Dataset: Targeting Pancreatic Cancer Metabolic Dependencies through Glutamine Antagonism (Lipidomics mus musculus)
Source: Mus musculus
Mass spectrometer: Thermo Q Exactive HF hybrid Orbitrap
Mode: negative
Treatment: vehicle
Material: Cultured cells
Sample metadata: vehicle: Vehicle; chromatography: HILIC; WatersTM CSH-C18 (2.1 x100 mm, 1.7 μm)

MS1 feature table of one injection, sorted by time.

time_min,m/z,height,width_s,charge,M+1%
15.09,688.517,9.5e3,9,-,-
15.09,968.620,9.0e3,7,-,-
15.09,1028.865,8.6e3,7,-,-
15.09,1050.625,7.4e3,5,-,-
15.09,916.623,7.0e3,8,-,-
15.09,985.612,6.8e3,5,-,-
15.09,659.548,6.3e3,8,-,-
15.09,975.580,6.3e3,9,-,-
15.09,448.274,6.3e3,12,-,-
15.09,357.122,6.2e3,28,-,-
15.11,711.558,5.8e4,5,1,43
15.11,665.537,4.9e4,7,1,45
15.11,882.661,3.7e4,5,1,42
15.11,1165.768,2.6e4,9,1,66
15.11,862.595,2.2e4,5,-,-
15.11,908.677,2.2e4,5,1,58
15.11,758.608,2.0e4,7,-,-
15.11,1064.639,1.2e4,7,-,-
15.11,903.607,8.2e3,5,-,-
15.11,420.243,8.0e3,30,-,-
15.11,422.214,7.7e3,28,-,-
15.11,663.569,7.3e3,15,-,-
15.11,451.309,6.5e3,8,-,-
15.14,1265.301,4.0e4,4,1,101
15.14,1191.784,3.3e4,10,1,69
15.14,421.203,8.0e3,33,-,-
15.14,396.146,6.4e3,31,-,-
15.16,836.580,3.6e4,5,1,45
15.16,838.619,2.5e4,5,-,-
15.16,681.580,2.5e4,10,1,44
15.16,655.564,1.7e4,14,-,-
15.16,678.605,1.4e4,5,-,-
15.16,839.554,1.3e4,5,-,-
15.16,654.561,1.0e4,7,-,-
15.16,426.982,9.2e3,30,-,-
15.18,813.539,5.5e4,7,1,41
15.18,797.590,4.0e4,7,-,-
15.18,786.520,3.8e4,5,-,-
15.18,854.674,3.7e4,7,-,-
15.18,892.568,3.5e4,5,-,-
15.18,940.663,3.3e4,11,-,-
15.18,844.644,3.2e4,15,-,-
15.18,758.572,3.1e4,7,1,57
15.18,791.557,2.7e4,5,-,-
15.18,766.576,1.9e4,5,-,-
15.18,804.592,1.8e4,9,-,-
15.18,700.414,1.5e4,76,1,47
15.18,926.648,1.4e4,9,-,-
15.18,410.162,7.8e3,28,-,-
15.18,447.219,7.6e3,43,-,-
15.18,569.230,7.4e3,19,-,-
15.20,659.527,6.9e4,5,-,-
15.20,884.676,6.2e4,9,1,54
15.20,778.577,6.1e4,5,-,-
15.20,1030.743,3.1e4,9,-,-
15.20,857.558,9.6e3,27,1,72
15.25,690.605,6.5e4,5,1,38
15.25,666.560,4.3e4,5,-,-
15.25,667.564,3.2e4,9,-,-
15.25,932.625,2.8e4,6,1,61
15.25,1103.685,2.8e4,5,-,-
15.25,1038.673,2.6e4,5,-,-
15.25,1011.653,2.4e4,7,1,81
15.25,1067.910,2.4e4,9,-,-
15.25,871.240,2.3e4,7,-,-
15.25,609.510,2.2e4,7,-,-
15.25,1117.701,2.0e4,9,-,-
15.25,535.368,2.0e4,91,-,-
15.25,909.638,1.9e4,9,-,-
15.25,1024.658,1.7e4,7,-,-
15.25,558.329,1.6e4,122,-,-
15.25,599.519,1.4e4,19,-,-
15.25,718.574,8.7e3,30,-,-
15.25,709.563,7.7e3,28,-,-
15.25,535.385,7.6e3,9,-,-
15.25,409.291,6.6e3,26,-,-
15.28,956.667,6.2e4,6,1,66
15.28,1029.681,4.7e4,9,1,47
15.28,713.594,3.4e4,6,-,-
15.28,409.245,2.7e4,138,-,-
15.28,925.664,2.6e4,11,-,-
15.28,1007.667,2.4e4,7,-,-
15.28,894.582,2.3e4,7,-,-
15.28,787.505,2.1e4,34,-,-
15.28,798.564,2.0e4,6,1,53
15.28,641.446,2.0e4,7,-,-
15.28,407.283,1.9e4,12,-,-
15.28,905.605,1.8e4,7,-,-
15.28,793.572,1.7e4,7,-,-
15.28,969.669,1.7e4,11,-,-
15.28,683.423,1.7e4,11,-,-
15.28,959.643,1.7e4,10,-,-
15.28,998.642,1.6e4,7,-,-
15.28,997.638,1.5e4,10,-,-
15.28,1095.942,1.5e4,9,-,-
15.28,1089.670,1.5e4,12,-,-
15.28,942.652,1.4e4,10,-,-
15.28,772.487,1.4e4,46,1,67
15.28,982.675,1.4e4,10,-,-
15.28,494.222,1.2e4,7,-,-
15.28,596.546,1.2e4,37,-,-
15.28,880.566,1.0e4,6,-,-
15.28,351.181,1.0e4,19,-,-
15.28,968.669,1.0e4,13,-,-
15.28,637.418,1.0e4,24,-,-
15.28,465.170,8.8e3,17,-,-
15.28,379.252,8.3e3,18,-,-
15.28,850.610,7.9e3,6,-,-
15.28,479.265,7.5e3,26,-,-
15.28,609.456,7.5e3,6,-,-
15.28,582.530,7.1e3,18,-,-
15.28,560.442,6.9e3,16,-,-
15.31,903.634,6.4e4,4,-,-
15.31,995.666,6.1e4,6,1,63
15.31,780.592,4.9e4,9,-,-
15.31,1003.665,3.4e4,4,-,-
15.31,815.554,3.2e4,7,-,-
15.31,906.609,2.5e4,7,1,62
15.31,585.510,2.5e4,4,-,-
15.31,860.640,2.2e4,9,-,-
15.31,877.663,2.1e4,9,1,46
15.31,768.592,2.0e4,13,-,-
15.31,916.638,2.0e4,6,-,-
15.31,788.534,1.9e4,9,-,-
15.31,498.308,1.7e4,274,-,-
15.31,886.655,1.6e4,7,-,-
15.31,421.299,1.5e4,11,-,-
15.31,351.084,1.5e4,23,-,-
15.31,943.653,1.5e4,7,-,-
15.31,565.439,1.4e4,12,-,-
15.31,378.153,1.3e4,11,-,-
15.31,560.248,9.1e3,25,-,-
15.31,441.288,8.9e3,19,-,-
15.31,554.371,7.2e3,36,-,-
15.33,897.708,5.9e4,7,1,71
15.33,673.542,2.6e4,5,-,-
15.33,877.629,1.8e4,6,-,-
15.33,664.518,1.5e4,9,-,-
15.33,570.347,1.1e4,10,-,-
15.33,727.484,7.5e3,71,-,-
15.33,1001.807,6.4e3,17,-,-
15.35,713.573,3.9e4,5,-,-
15.35,926.688,2.8e4,7,-,-
15.35,613.506,2.5e4,7,-,-
15.35,663.516,2.0e4,11,-,-
15.35,737.595,1.0e4,23,-,-
15.35,926.623,6.3e3,14,-,-
15.37,838.596,2.8e4,13,1,59
15.37,841.571,1.2e4,14,-,-
15.37,698.442,6.4e3,10,-,-
15.37,673.395,6.2e3,6,-,-
15.39,782.608,6.9e4,7,1,51
15.39,637.542,6.2e4,13,-,-
15.39,409.405,2.8e4,22,1,25
15.39,766.378,1.6e4,16,-,-
15.39,623.526,6.4e3,12,-,-
15.42,657.505,2.7e4,6,-,-
15.44,872.641,5.9e4,6,1,51
15.44,848.619,3.4e4,4,-,-
15.44,1338.318,2.7e4,5,1,126
15.47,772.587,5.6e4,7,1,49
15.47,798.603,4.3e4,10,1,46
15.47,936.677,2.8e4,9,-,-
15.47,366.994,1.9e4,191,-,-
15.47,880.606,8.4e3,5,-,-
15.47,858.562,7.6e3,8,-,-
15.49,780.592,6.5e4,6,1,46
15.49,808.669,5.9e4,6,1,65
15.49,876.682,5.4e4,6,-,-
15.49,849.663,5.1e4,4,-,-
15.49,668.657,3.9e4,10,1,45
15.49,638.545,2.1e4,11,-,-
15.49,742.576,2.0e4,10,-,-
15.49,463.013,1.5e4,165,-,-
15.49,1023.698,1.5e4,16,-,-
15.51,850.667,6.3e4,7,1,38
15.51,830.665,3.3e4,9,-,-
15.51,927.651,1.9e4,7,-,-
15.51,958.685,1.5e4,9,-,-
15.51,413.156,7.2e3,42,-,-
15.51,565.348,6.3e3,74,-,-
15.54,833.676,6.7e4,6,-,-
15.54,929.695,6.7e4,6,1,53
15.54,713.593,4.0e4,7,-,-
15.54,691.553,3.7e4,7,1,50
15.54,373.011,3.2e4,150,-,-
15.54,563.399,2.7e4,91,-,-
15.54,727.569,2.5e4,7,-,-
15.54,739.610,8.4e3,9,-,-
15.54,473.211,7.7e3,27,-,-
15.54,382.169,7.5e3,12,-,-
15.54,389.273,6.9e3,29,-,-
15.56,686.567,7.1e4,6,-,-
15.56,885.708,7.0e4,9,1,75
15.56,736.611,4.2e4,6,1,58
15.56,744.592,3.0e4,9,1,44
15.56,720.615,2.5e4,6,-,-
15.56,789.477,2.5e4,76,1,68
15.56,968.675,2.5e4,6,-,-
15.56,726.523,1.5e4,5,-,-
15.56,641.537,1.1e4,11,-,-
15.56,451.285,7.2e3,15,-,-
15.56,416.954,6.9e3,26,-,-
15.56,362.982,6.2e3,25,-,-
15.59,782.608,6.0e4,6,-,-
15.59,858.660,4.7e4,9,1,54
15.59,770.608,1.4e4,10,1,73
15.59,451.971,6.4e3,12,-,-
15.61,702.616,6.5e4,7,1,47
15.61,941.696,5.7e4,6,1,58
15.61,778.567,5.6e4,6,1,57
15.61,846.680,2.8e4,7,-,-
15.61,927.680,2.8e4,7,-,-
15.61,663.558,2.2e4,8,1,44
15.61,694.600,1.6e4,10,-,-
15.61,711.597,1.2e4,9,-,-
15.61,1009.683,1.1e4,11,-,-
15.61,733.611,7.3e3,10,-,-
15.64,600.533,9.7e3,16,-,-
15.64,762.458,8.3e3,65,-,-
15.66,653.549,6.1e4,8,-,-
15.66,636.558,2.8e4,10,1,35
15.66,626.530,1.5e4,6,-,-
15.66,725.594,9.8e3,13,-,-
15.68,846.661,7.1e4,7,-,-
15.68,870.706,7.0e4,5,1,45
15.68,873.679,4.2e4,8,1,53
15.68,627.551,3.6e4,16,1,16
15.68,928.663,1.4e4,8,1,80
15.68,625.542,1.2e4,8,-,-
15.68,628.525,1.0e4,19,-,-
15.68,902.649,9.6e3,6,-,-
15.68,601.526,7.2e3,15,-,-
15.68,701.596,7.1e3,6,-,-
15.70,667.553,6.4e4,7,1,46
15.70,942.679,2.9e4,7,1,62
15.70,863.651,2.9e4,8,1,55
15.70,836.633,1.9e4,7,-,-
15.70,968.696,1.3e4,7,-,-
15.72,1414.339,3.6e4,4,-,-
15.72,912.708,2.5e4,6,-,-
15.72,694.572,9.3e3,10,-,-
15.72,910.691,8.5e3,7,-,-
15.72,370.245,6.9e3,43,-,-
15.75,630.561,3.7e4,8,-,-
15.75,713.574,2.1e4,8,-,-
15.75,702.598,1.5e4,14,-,-
15.75,352.978,9.7e3,90,-,-
15.77,423.421,5.7e4,10,1,28
15.77,724.647,5.4e4,6,-,-
15.77,700.603,5.2e4,6,-,-
15.77,627.562,3.5e4,5,1,48
15.77,637.590,3.3e4,7,1,46
15.77,624.577,1.9e4,20,-,-
15.77,838.595,1.4e4,7,-,-
15.77,751.566,1.3e4,5,-,-
15.80,701.607,7.0e4,5,1,31
15.80,859.664,6.4e4,5,-,-
15.80,832.645,5.6e4,4,1,61
15.80,782.608,4.5e4,10,1,60
15.80,689.574,4.1e4,7,1,48
15.80,670.572,4.0e4,9,1,52
15.80,888.717,3.9e4,5,-,-
15.80,698.631,2.8e4,4,-,-
15.80,632.599,2.0e4,9,-,-
15.80,792.582,1.5e4,6,1,65
15.80,658.572,1.3e4,14,-,-
15.80,841.570,9.1e3,8,-,-
15.80,675.616,8.2e3,8,-,-
15.80,806.599,7.9e3,8,-,-
15.80,610.562,7.9e3,19,-,-
15.80,808.624,7.3e3,15,-,-
15.80,864.611,6.6e3,5,-,-
15.80,757.632,6.2e3,16,-,-
15.82,663.558,4.3e4,11,1,49
15.82,681.624,3.2e4,15,-,-
15.82,862.708,1.8e4,8,-,-
15.82,716.632,1.7e4,9,-,-
15.82,731.584,1.5e4,5,-,-
15.84,666.605,6.8e4,7,1,39
15.84,691.553,5.4e4,5,-,-
15.84,687.558,3.9e4,8,-,-
15.84,642.561,3.7e4,4,-,-
15.84,928.703,3.3e4,8,1,62
15.84,708.543,2.7e4,5,-,-
15.84,638.574,2.1e4,8,-,-
15.84,981.727,1.9e4,7,-,-
15.84,732.592,1.9e4,5,-,-
15.84,885.708,1.9e4,9,-,-
15.84,627.521,1.3e4,20,-,-
15.84,515.258,1.2e4,258,-,-
15.84,794.563,7.8e3,80,-,-
15.86,682.592,6.8e4,11,-,-
15.86,721.611,4.4e4,7,1,49
15.86,840.611,2.8e4,8,1,50
15.86,718.636,2.2e4,7,1,50
15.86,694.591,1.8e4,7,-,-
15.86,866.626,1.5e4,8,-,-
15.86,708.643,1.3e4,9,-,-
15.86,685.591,7.9e3,8,-,-
15.86,447.219,6.3e3,14,-,-
15.88,902.686,3.7e4,8,1,47
15.88,730.648,1.6e4,9,-,-
15.88,646.615,1.0e4,9,-,-
15.88,658.401,8.6e3,76,-,-
15.88,370.170,7.2e3,27,-,-
15.88,765.520,7.0e3,46,-,-
15.88,494.222,6.5e3,5,-,-
15.88,880.609,6.2e3,23,-,-
15.90,1023.698,6.2e4,6,1,60
15.90,799.670,5.5e4,6,1,57
15.90,934.641,3.8e4,6,-,-
15.90,1013.669,2.5e4,6,-,-
15.90,1105.702,2.4e4,6,-,-
15.90,1009.682,2.2e4,6,-,-
15.90,1040.689,2.1e4,6,-,-
15.90,709.531,1.9e4,56,-,-
15.90,961.660,1.8e4,6,-,-
15.90,421.299,1.1e4,15,-,-
15.90,469.318,9.7e3,24,-,-
15.90,554.371,8.4e3,165,-,-
15.90,451.309,7.5e3,7,-,-
15.90,378.154,7.3e3,76,-,-
15.90,534.284,6.6e3,11,-,-
15.90,765.626,6.4e3,14,-,-
15.90,553.371,6.3e3,50,-,-
15.95,613.542,4.7e4,6,1,42
15.95,1487.358,3.0e4,4,1,103
15.95,641.538,2.8e4,7,1,28
15.95,631.508,1.4e4,6,-,-
15.97,615.513,3.9e4,6,1,58
15.97,625.542,3.3e4,6,-,-
15.97,693.569,3.1e4,12,1,50
15.97,651.558,1.9e4,11,-,-
15.97,683.540,1.5e4,5,-,-
15.97,826.636,9.4e3,5,-,-
15.97,518.396,7.1e3,45,-,-
16.00,697.611,5.1e4,4,1,47
16.00,896.721,4.5e4,4,1,65
16.00,899.696,2.8e4,5,-,-
16.00,358.995,2.1e4,261,-,-
16.00,794.409,1.9e4,10,-,-
16.00,670.592,1.9e4,4,-,-
16.00,797.384,1.1e4,14,-,-
16.00,389.291,7.1e3,26,-,-
16.02,850.634,4.5e4,5,1,53
16.02,800.619,3.0e4,5,-,-
16.02,671.595,2.5e4,7,-,-
16.02,614.392,7.0e3,54,-,-
16.02,459.162,6.4e3,42,-,-
16.04,771.648,1.7e4,8,1,58
16.04,858.562,1.1e4,61,-,-
16.04,902.742,1.0e4,7,-,-
16.04,744.629,9.3e3,15,-,-
16.04,1317.888,8.8e3,7,-,-
16.04,768.673,8.0e3,7,-,-
16.06,938.692,7.1e4,7,-,-
16.06,722.631,6.3e4,5,-,-
16.06,902.855,4.0e4,5,1,74
16.06,858.696,3.8e4,4,-,-
16.06,768.652,3.8e4,5,-,-
16.06,736.647,3.3e4,6,-,-
16.06,393.294,3.2e4,42,-,-
16.06,930.887,3.2e4,5,1,80
16.06,728.539,3.0e4,9,1,38
16.06,709.951,2.9e4,5,1,54
16.06,886.696,2.9e4,6,1,45
16.06,381.166,2.9e4,222,-,-
16.06,788.639,2.7e4,5,1,62
16.06,726.540,2.5e4,5,-,-
16.06,709.278,2.2e4,6,-,-
16.06,902.695,2.2e4,8,-,-
16.06,970.666,1.9e4,7,-,-
16.06,517.393,1.9e4,75,-,-
16.06,426.982,1.7e4,22,-,-
16.06,1343.902,1.6e4,9,1,102
16.06,739.444,1.5e4,30,-,-
16.06,855.586,1.3e4,88,-,-
16.06,764.642,1.2e4,10,-,-
16.06,569.230,1.1e4,58,-,-
16.06,504.217,9.5e3,9,-,-
16.06,516.984,8.5e3,29,-,-
16.06,772.623,8.4e3,11,-,-
16.06,465.170,8.3e3,16,-,-
16.06,731.632,8.0e3,9,-,-
16.06,840.567,7.2e3,97,-,-
16.06,477.344,7.1e3,20,-,-
16.06,389.273,6.9e3,8,-,-
16.06,659.548,6.8e3,51,-,-
16.06,651.234,6.6e3,7,-,-
16.09,690.641,4.8e4,6,1,53
16.09,957.726,4.2e4,6,-,-
16.09,851.679,3.0e4,5,-,-
16.09,448.997,1.9e4,75,-,-
16.09,440.998,1.8e4,105,-,-
16.09,434.981,1.7e4,104,-,-
16.09,764.551,1.6e4,9,-,-
16.09,778.657,1.4e4,9,-,-
16.09,715.621,9.6e3,10,-,-
16.09,508.986,7.9e3,125,-,-
